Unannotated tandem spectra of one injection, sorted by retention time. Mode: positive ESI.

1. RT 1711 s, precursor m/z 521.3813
251.1626=10;293.2358=54;307.1541=9;320.7719=9;345.2151=16;361.0867=19;
375.2334=11;376.4193=19;385.4474=8;389.3416=9;434.2281=8;447.2110=12;
450.4203=11;453.3229=8;460.1174=14;461.3346=22;462.3467=11;475.1716=31;
476.3625=19;477.2817=41;478.1422=16;485.2178=11;493.4014=19;501.7859=17;
502.5579=8;503.3182=100;504.3535=51;521.3756=40

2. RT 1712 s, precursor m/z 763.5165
317.2520=26;321.3791=28;341.0393=48;399.9850=30;431.4810=27;433.4714=26;
457.3778=24;473.3018=43;486.0157=23;491.2775=31;493.4630=25;506.5458=23;
513.1997=41;532.9474=37;617.5161=43;627.0001=24;630.6677=23;635.4207=85;
636.3491=32;662.3518=24;664.5081=43;694.9016=28;703.1898=23;719.5094=37;
727.5166=49;745.3342=100;746.3766=41;757.7358=24

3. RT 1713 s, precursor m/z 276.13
163.8327=5;176.1242=8;178.0521=5;188.1745=10;189.1659=5;202.1027=9;
204.2070=10;206.0190=8;214.2699=5;215.1379=5;216.0949=21;216.9619=15;
217.9906=11;220.0783=8;229.0794=5;230.1069=22;231.0633=20;232.2195=22;
233.0906=15;234.0623=16;244.1707=6;246.2029=12;247.0720=6;248.1040=23;
257.0859=15;258.1628=100;259.0862=21;261.1857=8

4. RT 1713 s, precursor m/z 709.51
581.2731=7;607.3884=5;608.2616=12;663.4467=7;664.2501=100;673.3888=10;
691.0553=11;691.5670=5

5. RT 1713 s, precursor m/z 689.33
248.2878=20;293.9566=28;303.2111=24;315.6750=17;353.2710=18;355.2455=31;
358.2438=39;373.0305=16;381.2974=15;393.3684=22;414.3393=16;548.5855=19;
560.5541=34;561.2641=100;569.7499=20;589.4438=25;609.4224=21;627.2205=19;
632.3434=20;643.1624=45;644.4070=33;645.4315=20;653.4232=54;661.5175=18;
670.2700=39;671.1384=94;671.6476=48;672.2767=52

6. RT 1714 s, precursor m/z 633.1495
342.0490=10;353.2071=11;375.0037=11;380.3868=12;421.3150=12;429.3409=12;
441.1094=10;465.2731=13;473.1523=15;497.0498=17;505.4673=13;507.3962=13;
547.1271=16;560.3536=10;565.1890=12;571.0627=10;573.2555=16;586.6381=11;
587.6022=12;588.2596=17;589.1503=50;591.6127=11;596.1406=10;597.4158=21;
605.3477=20;614.4151=60;615.3888=100;616.3312=10

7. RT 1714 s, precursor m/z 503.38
192.9684=10;207.1323=9;235.1887=8;249.0930=7;303.0015=9;329.1693=8;
330.1836=9;343.2004=12;350.3599=8;357.3143=13;361.0906=11;413.2205=8;
420.2231=8;441.1986=11;443.3146=10;444.1934=8;445.3091=11;457.3675=21;
458.3974=13;459.2325=29;460.2967=19;461.3170=9;467.2402=13;468.1590=7;
471.4710=8;485.2095=95;486.2838=41;487.2075=100

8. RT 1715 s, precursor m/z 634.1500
257.2229=35;302.3782=18;321.6822=25;358.1998=15;382.9121=18;431.0784=16;
447.3571=15;454.5358=25;460.1302=15;473.2914=17;489.6759=17;505.9843=26;
506.5607=14;543.4597=14;549.3273=26;571.1653=17;573.2938=14;574.9924=37;
587.8904=25;589.1263=19;590.1719=20;591.0337=15;598.3105=23;605.0600=17;
606.3088=30;615.3199=100;616.3293=78;617.2738=34

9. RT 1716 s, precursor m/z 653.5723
201.0713=9;243.0030=7;247.0885=8;303.0549=6;330.1704=7;354.9833=7;
360.3939=6;375.0579=6;383.4158=11;401.2845=9;412.2056=8;474.3129=22;
485.2093=6;509.2647=10;527.4603=8;536.4843=6;573.1977=7;574.2789=8;
610.0601=7;610.8289=12;618.5085=12;619.4370=12;626.4738=10;636.1379=38;
636.6680=10;637.3147=19;645.0349=6;653.5670=100

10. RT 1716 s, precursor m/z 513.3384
241.0781=20;295.3007=30;339.2030=11;340.0239=9;351.2688=8;363.0749=9;
389.4391=9;414.1222=9;426.7610=10;431.3861=9;439.2701=15;441.2000=41;
441.9449=11;442.5030=9;445.2314=18;451.4861=9;453.2148=9;454.2627=16;
455.3166=11;456.1842=11;467.0358=31;468.4391=11;469.1703=41;470.2110=21;
477.2997=11;483.2111=14;495.2697=100;496.2739=55

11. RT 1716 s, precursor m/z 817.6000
355.0103=18;363.2436=12;420.3510=10;424.3677=14;446.7449=21;453.9939=18;
464.4650=12;481.0063=16;493.3374=15;507.1765=12;535.2579=13;579.3783=13;
613.7239=25;641.2316=15;653.2072=13;659.1866=19;679.6331=18;689.1608=51;
727.3612=14;729.4895=11;758.6804=43;759.5358=100;773.3572=27;778.6513=14;
799.0974=70;799.7907=17;800.4355=12;801.6602=19

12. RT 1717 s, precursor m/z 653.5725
191.1192=9;201.0712=17;243.1626=9;295.2525=9;301.3152=13;333.2575=17;
358.6895=16;369.1022=9;383.2430=65;389.2940=13;401.2998=15;413.9329=12;
473.3545=83;486.2491=34;491.4658=9;507.3960=9;509.2940=9;510.0837=9;
549.4321=9;590.6896=10;593.1760=22;594.5175=10;609.3051=64;617.2857=12;
621.2134=10;625.2408=9;635.2036=100;636.2471=32

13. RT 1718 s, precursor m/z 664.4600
496.2547=4;551.1461=13;552.2081=41;607.3138=34;608.2394=100

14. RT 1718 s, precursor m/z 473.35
302.0814=4;323.1907=5;345.1523=10;401.2041=4;413.2927=93;414.0937=13;
415.3227=8;427.1002=5;428.2369=5;429.1854=17;430.3168=12;431.2530=100;
437.2278=8;445.1208=8;446.0034=5;455.2012=42;456.1166=25

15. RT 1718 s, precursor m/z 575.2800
447.3486=10;455.3387=100;456.4693=23;487.3965=4;495.4308=26;496.3980=5;
530.1989=6;532.3266=5;556.2894=4;557.1964=19;558.3080=6

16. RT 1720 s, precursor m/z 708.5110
607.1418=11;663.2830=100

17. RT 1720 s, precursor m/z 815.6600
413.2849=16;437.2513=6;481.2645=6;493.6710=5;506.4211=8;515.8511=15;
519.2806=7;537.3392=10;586.5815=6;611.3450=6;639.4074=5;661.9703=7;
683.1514=6;687.7308=14;713.2552=5;715.6780=10;725.4832=28;735.0612=8;
744.2933=7;753.3076=5;755.1755=12;757.3893=100;771.1721=9;773.2766=14;
775.3975=9;779.9886=7;797.4506=8;799.6268=7

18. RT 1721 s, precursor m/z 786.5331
329.3144=6;369.3243=6;392.2283=5;449.3381=4;457.2144=5;466.2540=6;
479.9774=11;491.0631=4;508.9888=6;531.4120=9;540.1217=10;541.4163=5;
607.3029=5;608.3939=9;627.5574=8;659.2038=47;660.5155=7;663.1963=21;
664.2346=100;683.6194=6;727.4586=5;729.4068=5;740.4646=4;741.2545=5;
743.0990=20;745.6869=6;751.1706=16;769.3865=26

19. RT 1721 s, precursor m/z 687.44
268.8712=9;276.9899=12;311.2147=8;333.2083=17;337.9679=7;354.9216=8;
415.2428=7;428.2866=8;435.0843=10;436.4009=8;464.3505=9;466.2608=7;
515.3201=17;535.3854=11;559.5711=45;619.2713=11;625.0229=25;626.7018=10;
630.6458=11;641.5016=23;642.1492=12;643.3674=17;646.5898=20;651.3830=25;
659.2441=7;668.2328=30;669.3958=100;670.1458=30

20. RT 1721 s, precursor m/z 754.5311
571.4785=19;686.1588=4;695.3552=100;708.0197=6;736.2948=14

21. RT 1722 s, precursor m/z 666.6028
309.2912=13;329.1180=9;329.8006=9;371.2646=8;377.3702=10;476.3154=7;
479.0336=9;538.0895=8;538.6519=16;539.5006=10;552.5552=8;553.3716=10;
554.2664=26;572.6082=9;578.3331=13;587.5345=8;597.5637=8;602.3410=8;
608.3190=11;609.3572=11;610.3106=61;621.4260=29;622.3280=15;623.3519=22;
630.2927=17;631.2645=23;648.3902=100;649.3389=45

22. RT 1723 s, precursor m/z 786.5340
421.1129=5;530.2498=4;607.2729=23;659.2036=7;663.3107=100;683.9001=11;
726.2186=10;740.1998=7;744.7206=6;750.3607=6;768.4531=28;772.0910=6

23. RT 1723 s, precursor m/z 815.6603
285.2324=6;413.4329=6;414.4247=7;444.3921=14;448.2563=7;480.9091=9;
506.1869=6;513.5573=6;525.2545=7;578.6592=8;580.2910=11;608.3498=7;
670.0870=6;688.3024=30;699.5471=8;726.7896=12;728.8483=7;757.6251=14;
758.2930=100;758.8806=18;773.2217=13;774.3797=22;775.6044=8;776.4753=11;
785.5710=15;798.5444=34;799.1807=17;800.4854=8

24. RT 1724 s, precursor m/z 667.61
333.3589=16;347.2318=16;364.1390=16;369.2366=15;370.2293=32;377.3460=16;
389.8605=13;407.0652=14;413.1759=21;438.3354=13;489.7438=13;495.3830=14;
503.3053=14;507.2136=15;510.2562=16;528.2292=18;530.9424=23;539.2869=31;
568.6545=25;609.1196=32;621.2327=36;622.5053=30;623.3844=22;625.3224=14;
629.2051=37;631.2546=54;649.2137=100;650.3196=51

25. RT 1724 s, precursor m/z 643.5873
307.0622=8;365.0440=8;367.3580=8;374.1627=8;379.2641=7;398.1484=7;
401.2074=7;468.4781=13;469.4859=15;471.1642=10;483.9147=7;490.0128=7;
512.3574=8;515.4180=30;516.2001=12;582.4841=8;583.2768=16;585.1750=9;
597.5431=19;599.3008=17;600.4390=14;605.1031=9;607.3372=27;613.5653=8;
615.4127=24;624.6508=9;625.4248=100;626.3190=26

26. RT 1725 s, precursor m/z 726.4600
310.2318=4;323.1925=4;374.3592=4;431.0061=90;432.1548=21;447.2501=8;
449.1821=15;449.7388=6;450.4113=7;473.3072=7;502.5539=4;652.4129=5;
680.3298=12;681.2281=5;682.5014=7;683.5632=7;708.2370=25;726.4509=100

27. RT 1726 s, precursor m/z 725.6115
219.0548=9;246.1513=4;347.3694=7;373.2786=4;382.2494=8;431.1155=100;
445.2337=11;447.1095=4;449.1586=18;472.1601=11;473.1464=8;491.1335=8;
537.1431=6;540.3142=4;555.4634=4;597.3436=35;634.3633=4;635.5096=7;
653.5275=6;663.7771=5;681.3865=4;683.5496=7;706.6982=10;707.3278=14;
708.1686=6

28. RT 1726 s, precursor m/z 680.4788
281.0020=17;332.2545=18;343.1831=24;348.7238=16;350.2305=15;388.1613=13;
400.0984=13;443.2976=15;447.4769=14;473.3621=25;498.2614=23;507.4426=32;
535.3157=12;552.3580=41;563.1623=13;578.2301=13;606.3276=13;610.6472=15;
623.8807=14;633.7798=37;635.4026=22;636.4886=15;637.2357=23;643.5454=34;
652.3339=23;661.2962=14;662.2527=96;663.1694=100

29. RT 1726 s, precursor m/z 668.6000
324.7706=17;333.8825=15;439.1775=28;469.4099=19;489.3664=18;500.1932=26;
505.2804=18;508.1360=23;541.1769=72;551.4232=16;595.3585=18;601.1669=15;
608.5811=26;609.2598=36;621.6026=18;622.1275=18;624.3858=23;625.2858=23;
626.2771=24;627.3791=41;631.5660=32;632.3701=49;638.6920=17;641.5771=27;
650.3764=90;650.9660=19;651.5406=100;659.5806=25

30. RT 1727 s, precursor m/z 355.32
295.1984=9;296.1978=8;313.2531=100;314.1584=73;331.0602=28;332.0823=20;
337.1224=6

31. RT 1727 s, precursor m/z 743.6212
299.0428=9;335.2593=12;337.2379=7;341.0362=18;351.3038=12;403.0788=7;
411.2966=10;435.1653=13;449.0658=13;489.3104=15;517.3632=15;519.0566=24;
571.3459=8;590.8961=9;615.4427=67;626.4353=11;644.4875=16;664.3553=10;
681.3062=13;683.5182=22;684.2177=9;696.9742=10;699.2729=22;707.6248=19;
714.8404=15;725.3389=100;726.1255=24;727.9487=29

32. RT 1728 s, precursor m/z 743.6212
333.2702=14;339.6606=10;376.1136=14;384.2660=11;385.2109=18;401.0032=17;
414.0225=11;419.0681=11;428.4343=20;430.8318=13;449.1266=12;453.0241=13;
456.0231=11;457.3120=15;572.5920=29;598.3334=15;603.2365=10;617.1647=29;
645.7301=16;698.1622=22;700.7147=33;701.4923=21;708.4680=13;725.8125=15;
726.4268=100;727.3320=42;728.7810=19;735.7067=11

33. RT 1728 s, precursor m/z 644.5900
305.0772=17;347.7291=12;413.2348=15;429.2668=19;470.3867=13;471.1366=14;
485.4817=12;504.2875=27;508.8390=14;517.1776=45;528.3723=14;531.1729=15;
561.2413=15;572.3223=20;573.2958=12;576.3715=15;583.1963=13;584.1354=29;
595.2816=16;597.5409=26;598.0591=21;600.0698=23;601.1219=23;608.4858=38;
616.3436=14;617.5611=14;626.2836=99;627.2060=100

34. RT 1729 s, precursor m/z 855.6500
401.0699=27;407.2577=26;430.2653=27;481.3492=48;492.5962=26;511.2817=33;
521.0673=27;526.0797=57;545.3070=25;546.8723=20;587.1799=36;624.6020=48;
629.1117=20;651.2363=21;659.2560=27;679.4954=46;691.0324=20;725.3500=33;
727.3219=100;743.4504=62;775.1359=85;784.4233=26;809.3643=29;818.8163=36;
819.3449=40;827.8070=25;837.0668=60;837.9227=41

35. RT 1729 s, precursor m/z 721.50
359.1525=20;365.2884=11;381.3224=27;391.4240=17;407.2936=12;424.7106=18;
453.3313=13;455.1949=14;491.4893=12;530.7622=18;560.3963=12;593.0909=54;
593.5910=33;633.3922=15;638.2437=13;642.2647=14;653.4910=16;661.1470=12;
661.7551=12;663.1104=42;673.5570=14;675.1362=39;677.4158=54;685.2936=19;
692.2913=25;693.2576=21;703.2401=100;704.4346=16

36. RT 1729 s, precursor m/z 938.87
358.4066=47;383.3702=20;417.1939=100;430.9050=75;448.8948=24;481.2533=27;
520.3677=19;555.1718=41;561.2662=24;625.6579=41;633.5067=32;685.5200=75;
703.9976=23;706.0178=61;709.3970=19;810.5555=51;826.4109=18;845.5742=19;
869.8286=20;870.5437=21;919.9119=63;920.5527=52;921.3475=36

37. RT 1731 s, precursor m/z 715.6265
316.9966=13;347.1230=15;380.2267=17;384.4013=27;395.3742=17;409.4996=14;
437.2411=23;489.1035=22;539.3518=18;549.3776=14;557.3241=15;566.0674=14;
569.6245=18;575.2023=38;579.1124=21;587.0456=31;587.5699=100;588.4004=28;
609.2573=17;655.4096=20;657.1203=47;668.9702=28;670.1660=17;671.5660=30;
683.2622=37;687.0793=35;697.2043=69;698.3788=51

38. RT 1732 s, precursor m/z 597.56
278.2387=7;279.1570=6;339.2371=7;358.2484=6;411.1453=6;424.8416=7;
451.2420=11;452.2653=7;462.1635=8;470.2713=11;473.8745=6;524.3126=7;
529.1128=11;537.2410=10;538.2219=18;540.3403=7;550.7935=10;551.3881=9;
552.1447=15;553.4270=21;554.3087=14;555.7753=8;560.7296=8;561.4112=13;
570.0726=6;579.3302=100;580.2692=28;581.3519=6

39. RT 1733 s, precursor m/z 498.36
301.0480=5;367.2097=4;371.1806=5;401.1270=7;413.2618=6;422.2542=6;
427.3737=4;430.0396=5;432.2227=7;437.1048=5;438.3730=100;440.1748=5;
441.1153=5;452.3817=7;453.3240=11;454.2874=17;455.2130=21;462.2637=9;
466.1766=5;470.2516=8;470.9810=6;480.2650=54;481.3094=22

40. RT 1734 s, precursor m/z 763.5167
425.2303=21;439.2293=35;446.9890=22;455.1788=23;463.4321=22;482.9729=21;
501.1290=21;597.3068=22;617.1202=24;635.1945=100;635.7433=21;636.4017=27;
648.1224=23;654.0289=38;663.6726=47;677.4233=24;690.4636=22;703.5320=28;
717.0042=56;717.5777=29;719.2431=63;727.3882=36;728.5821=42;735.3748=26;
744.8540=47;745.4821=71;746.4614=37;748.6400=28

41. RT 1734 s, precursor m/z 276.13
162.0983=7;164.0175=6;174.0874=5;176.0312=7;190.1674=8;191.2013=7;
202.1139=11;204.1101=8;206.1404=8;216.1209=21;217.1221=13;218.2189=12;
230.0752=19;231.1135=8;232.0683=19;233.1461=12;234.1260=13;235.0831=6;
240.1356=11;243.9775=6;245.1830=7;246.1489=7;248.1786=24;257.1707=7;
258.1086=100;259.1193=13;260.2044=6;261.2604=7

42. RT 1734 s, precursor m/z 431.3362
362.8320=13;371.2857=7;372.2007=4;387.1226=10;388.2039=6;389.1808=7;
403.2491=10;413.2722=100;414.1893=24

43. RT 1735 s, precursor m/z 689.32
278.0983=22;330.2848=22;331.3207=17;354.9887=21;375.1315=14;435.4817=14;
475.0253=16;514.5160=14;528.3618=13;543.2459=13;544.7852=16;560.4036=21;
561.1054=40;561.7891=23;562.4271=27;579.0772=16;587.3151=22;621.2576=17;
627.2853=19;628.1364=13;643.1841=29;645.3842=23;646.3809=21;653.1862=25;
670.1557=24;670.6577=22;671.3743=100;672.1401=30

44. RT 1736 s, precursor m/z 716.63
262.3248=14;287.1166=11;338.3928=16;343.0351=29;372.2593=15;397.3751=19;
401.9502=15;428.1623=18;452.2229=15;462.4112=15;477.0849=14;493.3542=17;
509.2971=12;532.3624=11;544.0912=21;555.2227=12;571.4001=13;575.5610=33;
588.1483=13;589.0295=48;644.4156=14;653.2269=24;672.0695=13;672.7924=20;
675.7140=16;688.2621=18;698.3608=100;699.2315=31

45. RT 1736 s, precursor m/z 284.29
87.9858=29;102.0115=22;107.0249=11;171.9327=13;186.0908=16;200.1617=16;
202.1044=16;212.1776=11;213.0250=11;214.2114=21;224.0602=15;225.1104=17;
225.9395=16;228.0599=10;238.1235=30;239.1576=24;240.0565=34;241.1161=27;
242.0612=56;243.1227=21;244.0644=11;252.2196=16;256.1511=32;257.1694=27;
266.1652=100;267.0894=78;268.0039=10;269.0913=17

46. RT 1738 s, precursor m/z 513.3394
217.0832=7;273.1118=7;295.2451=21;295.9776=6;317.1320=7;377.6647=7;
385.1313=10;388.3261=6;400.9780=8;415.2870=8;433.2609=7;439.9478=11;
441.2285=30;442.4622=8;453.1107=18;455.2926=7;466.9783=19;469.4092=23;
470.2828=14;471.2553=13;477.3217=9;482.0732=7;485.3232=10;486.1430=7;
494.3739=17;495.2934=100;496.2701=22;498.0502=6

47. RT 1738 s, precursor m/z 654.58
201.1732=30;215.0716=21;232.8646=14;282.1893=20;313.2030=13;324.2916=32;
331.1963=17;355.3904=13;369.2935=29;371.1182=34;372.2484=27;382.1286=14;
383.2690=100;384.4388=28;401.1236=27;422.3236=14;527.4162=25;555.4215=30;
578.6597=17;582.1077=20;594.3143=31;609.5817=14;610.3243=20;611.1601=15;
612.1750=17;618.3126=17;622.1954=14;636.3694=79

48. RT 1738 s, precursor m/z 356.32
285.1703=4;296.1847=5;297.1472=14;297.9850=4;310.1417=10;312.0130=9;
313.0843=15;314.1648=51;315.1683=100;324.0649=6;328.1584=9;329.1133=6;
332.1676=14;333.0933=31;338.1518=42;339.1233=23

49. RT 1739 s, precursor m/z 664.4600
496.2300=5;551.2311=12;552.2679=40;607.3166=19;608.2448=100;646.3992=6;
647.0864=4

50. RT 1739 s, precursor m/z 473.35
388.2402=4;405.1149=12;411.1080=4;413.2599=100;414.0737=8;415.3278=5;
427.3031=7;428.3233=8;429.1898=20;430.1314=13;431.2345=100;437.2513=7;
437.9209=5;441.1556=8;444.3282=5;446.2683=4;454.2827=7;455.1809=39;
456.2234=22

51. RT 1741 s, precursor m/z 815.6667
381.0536=10;429.1412=8;445.4035=7;463.4715=7;470.3638=6;473.1459=9;
505.3306=7;523.4467=7;546.1588=10;559.3998=14;570.1697=10;571.3600=8;
575.2871=10;617.5500=7;669.4338=13;683.3042=13;687.2186=44;725.6233=8;
755.5793=13;757.4734=100;769.3104=9;773.3685=53;775.1594=8;783.6590=9;
785.2616=9;797.3080=27;799.6183=9;801.1000=6

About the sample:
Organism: Spheciospongia vesparium
MS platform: 7T LTQ FT Ultra, Thermo Fisher Scientific
Method: reverse phase LC, positive ESI, FT-ICR
Setting: near-shore hard bottom reef
Treatment: exhalent seawater
Material: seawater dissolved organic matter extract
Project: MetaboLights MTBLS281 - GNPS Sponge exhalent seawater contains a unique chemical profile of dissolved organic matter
